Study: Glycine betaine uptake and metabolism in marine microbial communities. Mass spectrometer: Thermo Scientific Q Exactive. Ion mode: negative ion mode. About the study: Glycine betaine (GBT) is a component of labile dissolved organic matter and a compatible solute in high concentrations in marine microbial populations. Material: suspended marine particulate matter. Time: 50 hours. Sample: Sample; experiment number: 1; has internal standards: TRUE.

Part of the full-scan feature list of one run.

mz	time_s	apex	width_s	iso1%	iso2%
116.927	5	3.0e7	29	-	-
80.964	5	1.0e7	4	-	-
109.040	5	3.8e6	4	-	-
145.051	5	2.0e6	4	-	-
68.013	5	1.5e6	4	-	-
122.035	5	1.5e6	5	-	-
131.035	5	1.3e6	5	-	-
99.925	5	1.2e6	4	-	-
82.029	5	1.2e6	4	-	-
61.987	7	1.2e7	6	-	-
255.233	7	1.1e7	5	17	-
137.940	7	1.1e7	4	-	-
283.264	7	1.0e7	4	20	-
85.998	7	8.0e6	5	-	-
171.138	7	8.7e5	4	-	-
60.983	8	1.0e6	3	11	-
65.013	10	3.1e6	4	-	-
60.983	10	1.3e6	9	-	-
106.040	11	1.8e7	3	5	-
107.035	11	3.7e6	3	-	-
83.024	11	3.7e6	3	-	-
109.040	11	2.7e6	3	-	-
82.040	11	2.4e6	3	-	-
91.029	11	2.0e6	3	-	-
92.024	11	1.7e6	3	-	-
132.056	11	1.6e6	3	-	-
145.051	11	1.4e6	3	-	-
136.051	11	1.1e6	6	-	-
120.056	11	9.6e5	3	-	-
61.987	12	3.3e6	15	-	-
61.000	12	1.4e6	14	-	-
60.008	13	3.7e6	26	-	-
75.008	13	1.9e6	114	-	-
60.983	13	1.3e6	12	-	-
212.075	15	1.3e8	19	10	4
61.995	19	8.4e6	4	-	-
61.000	19	1.4e6	26	-	-
156.012	20	1.0e7	523	-	-
60.996	20	6.7e6	16	-	-
106.040	22	1.1e7	4	6	-
91.029	22	1.6e6	12	-	-
132.056	22	1.5e6	10	-	-
145.051	22	1.0e6	11	-	-
120.056	22	9.7e5	4	-	-
121.051	22	8.2e5	7	-	-
60.988	23	6.8e6	18	-	-
131.035	24	8.1e5	10	-	-
107.035	25	2.7e6	14	-	-
109.040	28	2.4e6	7	-	-
82.040	28	1.5e6	7	-	-
92.024	28	1.1e6	6	-	-
86.024	29	1.2e6	46	-	-
61.987	34	2.6e6	16	-	-
61.000	36	1.5e6	26	-	-
132.056	36	1.1e6	8	-	-
60.983	42	1.3e6	13	-	-
106.040	48	1.7e7	4	5	-
107.035	48	3.5e6	4	-	-
132.056	48	2.4e6	4	-	-
109.040	48	1.7e6	4	-	-
91.029	48	1.7e6	4	-	-
60.983	48	1.4e6	5	-	-
120.056	48	1.3e6	4	-	-
130.040	48	1.3e6	5	-	-
145.051	48	1.3e6	5	-	-
121.051	48	1.1e6	4	-	-
131.035	48	1.1e6	5	-	-
171.067	48	9.8e5	4	-	-
105.045	48	9.6e5	4	-	-
133.051	48	9.2e5	5	-	-
157.051	48	9.1e5	5	-	-
118.040	48	8.5e5	5	-	-
60.988	53	7.0e6	47	-	-
61.001	54	1.5e6	7	-	-
106.040	56	1.1e7	4	-	-
83.024	56	3.5e6	4	-	-
107.035	56	3.0e6	4	-	-
61.987	56	2.7e6	20	-	-
109.040	56	2.1e6	4	-	-
82.040	56	1.5e6	4	-	-
65.013	56	1.0e6	4	-	-
92.024	56	8.8e5	4	-	-
94.979	57	1.3e6	103	-	-
106.040	67	8.8e6	7	-	-
107.035	67	2.0e6	5	-	-
65.013	67	1.7e6	4	-	-
109.040	67	1.5e6	10	-	-
61.000	67	1.3e6	45	-	-
132.056	67	1.1e6	5	-	-
91.029	67	1.1e6	8	-	-
82.040	67	9.9e5	6	-	-
92.024	67	9.7e5	4	-	-
145.051	67	9.5e5	5	-	-
61.987	69	2.8e6	17	-	-
60.983	75	1.1e6	7	-	-
60.983	77	1.3e6	4	-	-
106.040	78	1.2e7	4	-	-
83.024	78	3.4e6	4	-	-
107.035	78	2.2e6	4	-	-
109.040	78	1.9e6	4	-	-
82.040	78	1.6e6	4	-	-
132.056	78	1.4e6	4	-	-
91.029	78	1.3e6	6	-	-
65.013	78	1.3e6	4	-	-
82.029	78	1.0e6	4	-	-
92.024	78	9.6e5	6	-	-
60.996	80	7.4e6	49	-	-
60.983	86	1.3e6	11	-	-
166.054	89	1.3e6	504	-	-
106.040	90	1.5e7	4	6	-
107.035	90	2.8e6	4	-	-
109.040	90	2.4e6	4	-	-
82.040	90	1.7e6	4	-	-
92.024	90	1.4e6	4	-	-
65.013	90	1.3e6	4	-	-
60.983	90	1.2e6	4	-	-
145.051	90	1.0e6	4	-	-
121.051	90	9.3e5	4	-	-
133.051	90	9.3e5	6	-	-
68.013	90	8.0e5	4	-	-
61.987	93	2.8e6	19	-	-
61.001	93	1.1e6	6	-	-
106.040	97	1.3e7	4	5	-
107.035	97	3.3e6	4	-	-
132.056	97	1.5e6	6	-	-
145.051	97	1.4e6	4	-	-
60.983	97	1.4e6	15	-	-
91.029	97	1.3e6	7	-	-
82.040	97	1.1e6	4	-	-
121.051	97	9.8e5	4	-	-
120.056	97	8.8e5	4	-	-
92.024	97	8.0e5	5	-	-
60.983	102	1.3e6	11	-	-
107.035	105	3.2e6	4	-	-
132.056	105	1.9e6	4	-	-
120.056	105	1.2e6	4	-	-
145.051	105	9.7e5	5	-	-
171.067	105	9.3e5	4	-	-
130.040	105	9.2e5	7	-	-
131.035	105	8.8e5	7	-	-
105.045	105	8.4e5	4	-	-
61.001	107	1.3e6	6	-	-
61.987	109	2.3e6	22	-	-
193.090	113	1.9e6	6	9	-
60.983	113	1.5e6	12	-	-
162.982	113	8.7e5	6	-	-
61.001	114	1.2e6	7	-	-
106.040	118	1.0e7	7	5	-
83.024	118	2.7e6	4	-	-
107.035	118	2.4e6	7	-	-
82.040	118	1.3e6	4	-	-
132.056	118	1.2e6	7	-	-
65.013	118	8.8e5	9	-	-
145.051	118	8.6e5	5	-	-
171.138	122	1.8e6	8	7	-
61.000	124	1.5e6	71	-	-
157.123	127	5.6e6	7	9	-
60.983	127	9.7e5	8	-	-
61.987	128	2.6e6	19	-	-
60.983	132	1.6e6	4	-	-
143.107	133	3.3e6	8	-	-
207.012	133	2.4e6	8	12	-
60.967	133	8.1e5	8	-	-
60.983	135	1.4e6	12	-	-
61.987	140	2.3e6	5	-	-
83.024	141	2.7e6	4	-	-
109.040	141	2.2e6	4	-	-
129.091	141	1.5e6	8	10	-
82.040	141	1.3e6	5	-	-
145.051	141	1.2e6	5	-	-
65.013	141	9.0e5	6	-	-
246.114	143	2.2e6	7	13	-
60.988	146	6.9e6	118	-	-
61.001	147	1.3e6	5	-	-
80.964	148	1.4e6	149	-	-
109.040	150	1.0e6	19	-	-
60.983	152	1.5e6	6	-	-
106.040	154	7.1e6	4	-	-
115.075	155	5.1e6	7	8	-
178.054	155	1.1e6	6	-	-
131.070	158	9.1e5	6	-	-
60.967	159	8.2e5	10	-	-
91.021	161	1.1e7	5	-	-
74.990	161	1.0e6	5	-	-
514.325	162	9.2e5	5	-	-
451.329	162	8.6e5	5	-	-
225.161	162	1.3e7	6	14	-
209.045	162	2.3e6	3	-	-
101.060	162	1.7e6	4	-	-
173.118	162	1.2e6	4	-	-
237.124	162	1.1e6	5	-	-
104.016	162	8.4e5	4	-	-
107.035	163	1.9e6	6	-	-
132.056	163	1.2e6	10	-	-
60.983	163	1.2e6	10	-	-
121.028	163	1.1e6	6	-	-
124.990	163	1.1e6	17	-	-
91.021	170	2.3e6	8	-	-
60.983	171	1.5e6	20	-	-
61.987	175	2.2e6	9	-	-
61.000	179	1.4e6	55	-	-
106.040	180	1.0e7	4	5	-
83.024	180	2.5e6	4	-	-
107.035	180	2.1e6	4	-	-
109.040	180	1.8e6	4	-	-
91.029	180	1.1e6	4	-	-
82.040	180	8.8e5	4	-	-
65.013	180	8.8e5	5	-	-
145.051	180	7.9e5	7	-	-
61.115	182	8.3e5	28	-	-
60.983	186	1.4e6	23	-	-
61.001	189	1.5e6	43	-	-
106.040	194	7.4e6	6	-	-
91.029	194	8.8e5	6	-	-
107.035	195	1.6e6	7	-	-
132.056	195	8.8e5	5	-	-
116.927	201	2.3e6	42	-	-
60.983	204	1.4e6	18	-	-
61.987	206	2.3e6	26	-	-
337.906	206	9.2e5	275	-	-
61.001	207	1.3e6	4	-	-
107.035	207	1.2e6	4	-	-
60.983	208	1.5e6	9	-	-
132.056	209	8.3e5	6	-	-
129.060	211	4.1e6	20	-	-
61.987	216	2.5e6	15	-	-
106.040	218	7.5e6	6	-	-
60.983	218	1.5e6	8	-	-
107.035	218	1.5e6	6	-	-
109.040	218	1.2e6	6	-	-
91.029	218	8.3e5	6	-	-
75.008	219	1.8e6	405	-	-
60.983	231	1.5e6	19	-	-
60.008	232	2.4e6	34	-	-
60.992	234	7.2e8	539	-	-
61.987	234	2.4e6	22	-	-
61.000	238	1.4e6	22	-	-
116.927	239	1.7e6	6	-	-
106.040	240	9.1e6	3	5	-
83.024	240	2.4e6	4	-	-
107.035	240	2.0e6	5	-	-
109.040	240	1.6e6	5	-	-
65.013	240	1.1e6	4	-	-
132.056	240	1.0e6	4	-	-
91.029	240	1.0e6	5	-	-
82.040	240	1.0e6	4	-	-
92.024	240	8.9e5	4	-	-
116.927	242	1.8e6	4	-	-
116.927	247	1.6e6	4	-	-
60.983	247	1.5e6	20	-	-
61.000	251	1.7e6	24	-	-
81.045	251	7.8e5	8	-	-
107.035	252	2.8e6	7	-	-
116.927	252	1.8e6	6	-	-
132.056	252	1.6e6	7	-	-
106.040	253	1.5e7	7	5	-
83.024	253	2.8e6	8	-	-
109.040	253	2.1e6	8	-	-
91.029	253	1.6e6	7	-	-
82.040	253	1.6e6	7	-	-
65.013	253	1.4e6	7	-	-
145.051	253	1.3e6	7	-	-
92.024	253	1.1e6	7	-	-
120.056	253	8.6e5	7	-	-
136.051	253	8.5e5	7	-	-
114.019	254	1.9e6	13	-	-
115.026	255	3.4e6	13	5	-
61.987	255	2.7e6	8	-	-
126.904	255	3.2e6	9	-	-
60.983	258	1.4e6	7	-	-
60.983	260	1.4e6	15	-	-
106.040	263	1.3e7	4	4	-
83.024	263	2.5e6	5	-	-
107.035	263	2.4e6	4	-	-
109.040	263	1.8e6	4	-	-
82.040	263	1.4e6	4	-	-
91.029	263	1.3e6	4	-	-
132.056	263	1.2e6	4	-	-
145.051	263	1.0e6	4	-	-
65.013	263	9.7e5	4	-	-
92.024	263	9.0e5	4	-	-
61.987	265	2.5e7	19	-	-
209.949	265	2.8e6	9	15	15
60.983	266	1.3e6	8	-	-
146.965	267	1.2e6	28	-	-
60.984	269	9.5e5	7	-	-
106.040	271	1.2e7	4	6	-
83.024	271	3.2e6	4	-	-
107.035	271	3.0e6	4	-	-
109.040	271	1.9e6	4	-	-
82.040	271	1.6e6	4	-	-
91.029	271	1.5e6	4	-	-
65.013	271	1.4e6	5	-	-
61.001	271	1.3e6	10	-	-
145.051	271	1.2e6	4	-	-
132.056	271	1.1e6	7	-	-
92.024	271	1.0e6	4	-	-
82.029	271	8.3e5	4	-	-
60.983	277	1.5e6	14	-	-
94.979	287	1.5e6	22	-	-
60.983	293	1.6e6	19	-	-
60.988	294	7.2e6	125	-	-
65.013	295	9.6e5	8	-	-
94.979	296	1.5e6	10	-	-
93.000	296	1.3e6	17	-	-
60.967	297	9.4e5	11	-	-
106.040	298	6.2e6	7	-	-
107.035	298	1.6e6	7	-	-
83.024	299	1.9e6	7	-	-
109.040	299	1.3e6	8	-	-
60.983	300	1.4e6	6	-	-
60.008	302	2.1e6	84	-	-
132.056	303	1.0e6	6	-	-
60.983	306	1.4e6	8	-	-
71.013	307	1.2e6	36	-	-
179.087	309	2.7e6	34	10	-
61.001	316	1.6e6	25	-	-
60.983	318	1.5e6	13	-	-
116.927	318	1.4e6	119	-	-
60.983	322	1.4e6	12	-	-
60.996	323	7.3e6	6	-	-
60.983	326	1.2e6	6	-	-
134.046	328	1.1e6	27	11	-
94.980	330	2.8e6	29	-	-
136.040	331	4.4e6	21	8	-
61.000	331	1.5e6	12	-	-
60.983	334	1.4e6	13	-	-
132.056	335	1.4e6	6	-	-
106.040	336	8.7e6	7	6	-
107.035	336	2.4e6	7	-	-
83.024	336	1.4e6	8	-	-
109.040	336	1.3e6	7	-	-
82.040	337	1.1e6	5	-	-
91.029	337	8.9e5	7	-	-
61.002	338	9.8e5	6	-	-
60.996	342	7.2e6	36	-	-
107.035	342	1.7e6	4	-	-
132.056	342	1.0e6	4	-	-
60.983	348	1.4e6	18	-	-
106.040	351	8.6e6	4	6	-
107.035	351	2.3e6	4	-	-
61.001	351	1.5e6	20	-	-
132.056	351	1.2e6	4	-	-
91.029	351	8.3e5	4	-	-
61.001	357	1.3e6	12	-	-
61.001	363	1.3e6	6	-	-
60.983	363	9.1e5	5	-	-
107.035	364	2.1e6	4	-	-
145.051	364	9.7e5	7	-	-
107.035	368	1.7e6	6	-	-
60.870	370	7.9e5	18	-	-
60.983	372	1.4e6	7	-	-
60.967	373	7.9e5	8	-	-
61.001	374	1.3e6	8	-	-
106.040	376	6.7e6	5	-	-
83.024	376	2.2e6	5	-	-
107.035	376	1.8e6	5	-	-
109.040	376	1.3e6	5	-	-
145.051	376	8.9e5	5	-	-
60.983	378	1.6e6	14	-	-
60.983	378	1.4e6	16	-	-
106.040	385	9.7e6	5	-	-
107.035	385	2.0e6	5	-	-
132.056	385	1.5e6	5	-	-
109.040	385	1.3e6	6	-	-
120.056	385	8.3e5	5	-	-
60.984	389	1.1e6	7	-	-
61.000	390	1.4e6	22	-	-
61.987	391	2.1e6	25	-	-
106.040	392	1.2e7	4	6	-
107.035	392	2.9e6	4	-	-
83.024	392	2.3e6	5	-	-
65.013	392	2.1e6	5	-	-
109.040	392	2.0e6	4	-	-
91.029	392	1.5e6	4	-	-
132.056	392	1.5e6	3	-	-
82.040	392	1.3e6	3	-	-
61.001	392	1.3e6	5	-	-
145.051	392	1.2e6	5	-	-
92.024	392	1.1e6	3	-	-
60.996	394	6.6e6	21	-	-
80.964	394	1.1e6	12	-	-
106.040	400	8.8e6	4	6	-
109.040	400	1.4e6	6	-	-
82.040	400	1.0e6	4	-	-
91.029	400	9.4e5	6	-	-
92.024	400	7.9e5	5	-	-
60.983	402	1.4e6	23	-	-
80.964	402	1.1e6	135	-	-
60.983	404	1.4e6	7	-	-
106.040	409	7.7e6	4	-	-
107.035	409	1.9e6	4	-	-
132.056	409	1.1e6	4	-	-
91.029	409	8.7e5	5	-	-
82.040	409	8.4e5	4	-	-
61.000	410	1.4e6	30	-	-
94.979	413	2.1e6	65	-	-
60.983	413	1.2e6	4	-	-
124.990	415	9.6e6	34	3	7
60.984	416	1.2e6	6	-	-
